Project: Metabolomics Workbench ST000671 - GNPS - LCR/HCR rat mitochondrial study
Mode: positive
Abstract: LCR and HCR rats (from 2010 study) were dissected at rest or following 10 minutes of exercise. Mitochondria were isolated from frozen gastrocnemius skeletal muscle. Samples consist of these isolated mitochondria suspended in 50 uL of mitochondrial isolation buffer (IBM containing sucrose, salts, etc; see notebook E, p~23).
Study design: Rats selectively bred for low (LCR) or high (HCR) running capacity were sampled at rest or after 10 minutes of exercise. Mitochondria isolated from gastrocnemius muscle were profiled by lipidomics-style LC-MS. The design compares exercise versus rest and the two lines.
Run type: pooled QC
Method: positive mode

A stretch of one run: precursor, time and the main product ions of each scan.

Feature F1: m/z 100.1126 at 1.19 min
> 100.1143 100
> 55.0582 88
> 83.0866 78

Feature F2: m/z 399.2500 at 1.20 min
> 338.9715 100
> 256.9731 59
> 256.9571 39
> 338.9522 37
> 199.0721 33
> 180.9825 8

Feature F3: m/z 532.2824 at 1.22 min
> 532.2805 100
> 515.3677 60
> 89.0622 13
> 86.0990 3

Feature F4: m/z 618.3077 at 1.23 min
> 618.3060 100
> 558.2750 14
> 558.2982 7
> 104.1062 4
> 559.1810 3
> 502.2501 2

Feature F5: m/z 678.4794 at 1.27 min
> 678.4784 100
> 618.1862 45
> 618.3049 15
> 618.2575 10
> 617.1616 7
> 661.4264 5
> 319.1962 5
> 291.2349 5
> 558.2843 5
> 661.4525 3
> 515.1489 3
> 618.3809 2
> 499.2103 2
> 535.3195 1
> 133.0905 1

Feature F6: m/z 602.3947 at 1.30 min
> 544.3417 100
> 602.3931 19
> 526.3341 7
> 184.0726 7
> 542.3263 3
> 104.1082 3

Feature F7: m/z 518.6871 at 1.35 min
> 459.2480 100
> 313.2744 40
> 146.9822 36
> 143.1555 6
> 335.2532 4
> 184.0723 4
> 100.1121 4
> 502.3401 3
> 257.2514 2
> 69.0766 2

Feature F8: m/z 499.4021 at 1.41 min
> 184.0736 100
> 186.0805 56
> 464.4076 27
> 185.0818 24
> 499.3965 18

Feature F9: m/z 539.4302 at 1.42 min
> 521.4276 100
> 539.4310 58
> 521.3976 44
> 503.4040 26
> 522.4338 20
> 391.1586 17
> 522.4183 11
> 391.1415 10
> 129.0510 7
> 504.4290 6

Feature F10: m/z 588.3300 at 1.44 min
> 588.3280 100
> 489.2357 16
> 405.9411 3
> 100.1133 2

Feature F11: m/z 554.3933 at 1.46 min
> 496.3426 100
> 554.3936 23
> 184.0738 18
> 478.3279 5

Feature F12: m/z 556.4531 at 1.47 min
> 521.4215 100
> 539.4286 82
> 498.3438 53
> 503.4082 31
> 415.2889 13
> 184.0710 12
> 526.2908 12
> 371.2345 11
> 480.3293 9
> 379.2975 7
> 521.3852 6
> 485.4065 6
> 521.4547 6
> 391.3530 6
> 379.2826 5
> 497.3533 4
> 263.2395 4
> 415.3580 3

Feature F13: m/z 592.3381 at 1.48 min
> 592.3397 100
> 533.2549 20
> 534.3030 6
> 532.3375 6
> 104.1097 4
> 533.2696 3

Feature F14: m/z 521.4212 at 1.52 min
> 521.4151 100
> 184.0750 99
> 503.3339 61
> 462.2521 42
> 462.2730 40
> 185.0760 28
> 503.4265 28
> 104.1073 24
> 461.2429 23
> 391.3565 12
> 187.1512 10
> 467.3929 8
> 124.9980 7
> 105.1119 6
> 175.1453 4
> 338.2616 4
> 338.2850 4

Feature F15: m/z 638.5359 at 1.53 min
> 534.2879 100
> 638.5275 44
> 478.2628 43
> 578.3779 35
> 578.3211 22
> 496.3481 18
> 518.3375 18
> 534.3176 16
> 184.0788 13
> 459.2466 10
> 100.1141 8
> 496.3275 8
> 475.2096 8
> 296.0506 6
> 184.0718 4

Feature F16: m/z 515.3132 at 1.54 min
> 515.3116 100
> 478.3229 12
> 478.3352 9
> 419.2511 7
> 104.1139 5
> 431.2043 2

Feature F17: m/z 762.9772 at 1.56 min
> 762.9821 100
> 515.3111 6
> 515.3198 5
> 616.1906 5
> 184.0683 1
> 104.1023 1

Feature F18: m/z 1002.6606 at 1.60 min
> 1002.6592 100
> 991.6733 14
> 518.3192 5
> 496.3445 4
> 754.9913 1
> 510.3502 1
> 534.3084 1
> 910.5427 1
> 992.6558 1
> 992.6999 1
> 478.3305 1
> 104.1089 1
> 184.0750 1
> 501.1564 1

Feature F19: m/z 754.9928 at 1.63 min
> 518.3248 100
> 754.9941 79
> 459.2496 33
> 496.3503 29
> 599.4479 13
> 478.3477 7
> 496.3350 6
> 104.1071 6
> 478.3152 4
> 184.0719 3

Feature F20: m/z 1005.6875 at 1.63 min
> 1005.6790 100
> 997.6788 32
> 496.3310 29
> 518.3206 20
> 459.2521 11
> 997.7264 8
> 518.3430 3
> 502.3365 3

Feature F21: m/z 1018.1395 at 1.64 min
> 1018.1433 100
> 496.3425 51
> 522.3645 44
> 184.0722 26
> 522.3382 16
> 504.3536 11
> 478.3276 8
> 104.1049 7

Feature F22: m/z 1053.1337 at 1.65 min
> 1053.1353 100
> 518.3240 13
> 518.3021 3
> 459.2352 3
> 1022.1499 2
> 534.3054 2

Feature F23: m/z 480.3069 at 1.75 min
> 339.2961 100
> 462.2888 96
> 339.2819 24

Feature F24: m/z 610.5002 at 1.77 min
> 575.4634 100
> 610.5063 52
> 523.3649 51
> 593.4801 44
> 557.4547 42
> 522.3674 25
> 435.3495 17
> 539.4421 15
> 447.2555 14
> 419.3498 10
> 550.3580 9
> 279.2347 9
> 551.2458 9
> 279.2483 8
> 184.0721 8
> 463.3485 5
> 521.4385 5
> 593.5255 5

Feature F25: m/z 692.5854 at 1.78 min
> 692.5873 100
> 552.3140 17
> 552.3358 9
> 104.1064 6
> 100.1107 3
> 504.2819 2
> 262.0732 1
> 184.0741 1
> 100.1206 1

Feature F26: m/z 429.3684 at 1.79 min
> 429.3717 100
> 100.1134 51

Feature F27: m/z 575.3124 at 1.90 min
> 575.3073 100
> 59.0660 10
> 557.4496 4

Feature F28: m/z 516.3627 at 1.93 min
> 516.3694 100
> 457.2874 42
> 161.0116 3

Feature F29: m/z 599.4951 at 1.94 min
> 599.4945 100
> 319.2016 21
> 533.3358 16
> 433.2017 5
> 104.1091 2

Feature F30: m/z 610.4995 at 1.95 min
> 575.4675 100
> 593.4703 88
> 548.3055 79
> 557.4557 72
> 511.3558 54
> 510.3544 29
> 610.5008 25
> 511.3750 24
> 550.3154 19
> 403.3505 16
> 279.2347 16
> 492.2623 14
> 162.9417 12
> 297.2494 12
> 425.3398 10
> 539.4584 8
> 435.3460 8
> 184.0717 6

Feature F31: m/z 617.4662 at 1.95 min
> 617.4749 100
> 532.3368 79
> 473.2638 28
> 558.1726 27
> 557.1726 3
> 518.2529 2
> 119.0888 2
> 104.1098 2

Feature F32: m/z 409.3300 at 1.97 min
> 409.3286 100
> 391.3221 11
> 348.9838 9
> 151.0719 5
> 163.0718 2
> 149.0594 2

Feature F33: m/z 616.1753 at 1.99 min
> 616.1721 100
> 557.1550 20
> 337.2340 8
> 498.1427 3

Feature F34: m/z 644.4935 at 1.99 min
> 644.4957 100
> 459.2817 24
> 584.2735 18
> 532.3512 1

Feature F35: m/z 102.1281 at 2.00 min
> 102.1305 100
> 60.0471 16
> 60.0856 14
> 58.0650 1

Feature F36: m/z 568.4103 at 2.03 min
> 510.3521 100
> 184.0720 24
> 492.3527 15
> 104.1099 4

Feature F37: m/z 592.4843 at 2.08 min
> 575.4655 100
> 557.4650 86
> 340.2503 28
> 557.4354 21
> 277.2184 18
> 104.1043 3

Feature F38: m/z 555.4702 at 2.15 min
> 497.2888 100
> 497.2707 50
> 299.1927 30
> 184.0789 28
> 495.1974 23
> 410.1689 21
> 495.2979 12
> 495.3670 12
> 59.0609 6

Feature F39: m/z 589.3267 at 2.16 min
> 589.3324 100
> 59.0680 4
> 59.0615 1

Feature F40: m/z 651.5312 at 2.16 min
> 651.5287 100
> 184.0779 14
> 607.3932 12

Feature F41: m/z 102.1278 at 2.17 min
> 102.1306 100
> 60.0475 46
> 60.0840 24

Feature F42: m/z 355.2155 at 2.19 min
> 295.1958 100
> 355.2188 23
> 313.2033 11
> 98.9765 2

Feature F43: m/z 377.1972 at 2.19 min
> 377.2010 100
> 256.9659 48

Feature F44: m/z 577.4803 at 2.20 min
> 577.4879 100
> 559.4025 19
> 559.4760 15
> 559.4292 8
> 541.4686 7
> 457.1804 7
> 478.1991 4

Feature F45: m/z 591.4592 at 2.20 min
> 591.4611 100
> 589.5999 5
> 339.2374 3
> 339.2615 3
> 573.4467 3
> 531.3287 2
> 533.3461 1
> 289.1581 1

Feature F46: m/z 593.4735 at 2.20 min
> 593.4775 100
> 558.4679 18
> 558.4555 9
> 575.4562 6

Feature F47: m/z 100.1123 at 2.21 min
> 100.1138 100
> 83.0870 77
> 55.0579 76
> 53.0430 4

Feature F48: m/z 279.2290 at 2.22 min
> 98.9758 100
> 159.0312 82
> 149.0244 50
> 219.0545 50
> 219.0917 41
> 158.9983 32
> 201.0456 27
> 205.0842 13
> 279.2280 10
> 201.0589 9
> 171.0334 8
> 54.9860 3
> 54.9934 3

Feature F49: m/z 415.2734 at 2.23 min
> 295.1947 100
> 355.2175 38
> 355.2437 15
> 415.2703 6
> 88.0735 2

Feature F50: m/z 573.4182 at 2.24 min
> 453.1858 100
> 573.4156 76
> 513.3116 19

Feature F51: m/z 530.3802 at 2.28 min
> 530.3745 100
> 471.2826 14
> 471.3163 11
> 427.2721 3

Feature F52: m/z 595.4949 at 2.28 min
> 577.4813 100
> 595.4893 89
> 535.1957 67
> 578.5002 61
> 559.4698 49
> 560.4725 27
> 535.2445 27
> 453.1648 20
> 403.3703 19
> 435.3328 5
> 435.3534 5

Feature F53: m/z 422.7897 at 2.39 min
> 422.7922 100
> 321.2169 43
> 184.0755 13
> 323.2253 11
> 100.1092 8
> 252.1257 4
> 240.0957 3
> 167.0878 2
> 67.0632 2

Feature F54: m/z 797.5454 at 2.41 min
> 797.5396 100
> 524.3698 61
> 546.3577 46
> 546.3389 30
> 547.3654 21
> 525.3758 21
> 547.3414 17
> 525.3588 13
> 506.3670 10
> 184.0706 8
> 104.1072 7
> 487.2764 5
> 737.4619 5
> 487.2995 5
> 546.3920 3
> 342.3073 2
> 535.3548 1
> 490.3111 1

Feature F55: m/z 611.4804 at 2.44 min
> 524.3743 100
> 184.0730 13
> 524.3510 9
> 611.4797 7
> 506.3607 7
> 576.4682 3
> 280.2453 2

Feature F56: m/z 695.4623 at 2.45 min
> 695.4690 100
> 554.3317 87
> 580.5372 39
> 635.4377 37
> 554.8344 21
> 100.1143 12
> 315.2483 3

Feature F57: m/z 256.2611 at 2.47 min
> 163.0747 100
> 239.1468 64
> 195.9592 12

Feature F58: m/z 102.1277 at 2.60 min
> 102.1303 100
> 60.0472 33
> 60.0837 17
> 58.0682 2

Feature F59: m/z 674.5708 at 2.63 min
> 674.5715 100
> 614.4179 8
> 184.0725 8
> 100.1115 4
> 545.3162 2

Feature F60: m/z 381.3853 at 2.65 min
> 260.9587 100
> 260.9511 43
> 321.2095 35
> 172.9441 28
> 381.3849 28
> 258.9768 20
> 214.9902 16
> 100.1162 14
> 200.9724 10
> 280.1330 9
> 88.1151 8
> 194.0883 8
> 154.9326 7
> 321.2267 6
> 276.9917 6
> 184.1006 5
> 100.1103 4
> 320.9624 3

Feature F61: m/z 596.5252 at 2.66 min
> 403.3583 100
> 596.5218 77
> 561.4855 39
> 543.3714 30
> 137.0602 28
> 579.4857 13
> 100.1153 13
> 578.4873 10
> 497.4079 8
> 560.4698 7
> 217.1813 6
> 543.4717 5
> 277.0714 5
> 199.1710 5
> 468.3741 4
> 427.3732 4
> 536.3741 4
> 579.5065 3

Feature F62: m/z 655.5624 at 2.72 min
> 655.5548 100
> 638.2949 13
> 638.3181 10
> 582.2570 10
> 526.1951 7
> 59.0638 3
> 59.0714 2

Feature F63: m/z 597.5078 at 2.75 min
> 579.4956 100
> 281.2422 84
> 580.4898 20

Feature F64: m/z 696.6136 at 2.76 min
> 696.6122 100
> 636.4664 20
> 100.1119 10
> 581.5156 4
> 355.2151 1

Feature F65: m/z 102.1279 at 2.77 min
> 102.1296 100
> 60.0472 19
> 60.0837 16
> 60.0910 3
> 61.0699 2

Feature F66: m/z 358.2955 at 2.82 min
> 341.0965 100
> 358.2954 61
> 256.9624 8
> 152.0581 7
> 87.0475 5

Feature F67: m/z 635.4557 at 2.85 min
> 635.4573 100
> 618.1819 4
> 59.0607 2

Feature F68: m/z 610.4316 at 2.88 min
> 610.4302 100
> 417.3751 75
> 151.0768 30
> 557.3749 20
> 593.4733 11
> 482.3759 10
> 355.0689 8
> 266.9949 5
> 557.3992 4
> 217.0871 4
> 575.4756 3
> 281.0456 3
> 441.3783 3

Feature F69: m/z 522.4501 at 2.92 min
> 505.4272 100
> 522.4490 37
> 184.0679 14
> 339.2965 10
> 104.1087 5

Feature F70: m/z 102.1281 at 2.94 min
> 102.1294 100
> 60.0481 24
> 60.0850 17

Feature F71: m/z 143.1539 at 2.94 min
> 143.1530 100
> 101.1074 14
> 59.0638 14
> 84.0798 2

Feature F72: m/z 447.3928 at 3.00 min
> 447.3946 100
> 374.3183 20
> 326.9973 12

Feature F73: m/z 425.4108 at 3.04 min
> 408.3474 100
> 425.4080 51
> 244.9102 39
> 100.1183 25

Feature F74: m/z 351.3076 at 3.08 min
> 351.3090 100
> 350.9820 21
> 351.0021 14
> 351.2108 11
> 351.1630 6
> 351.2383 4
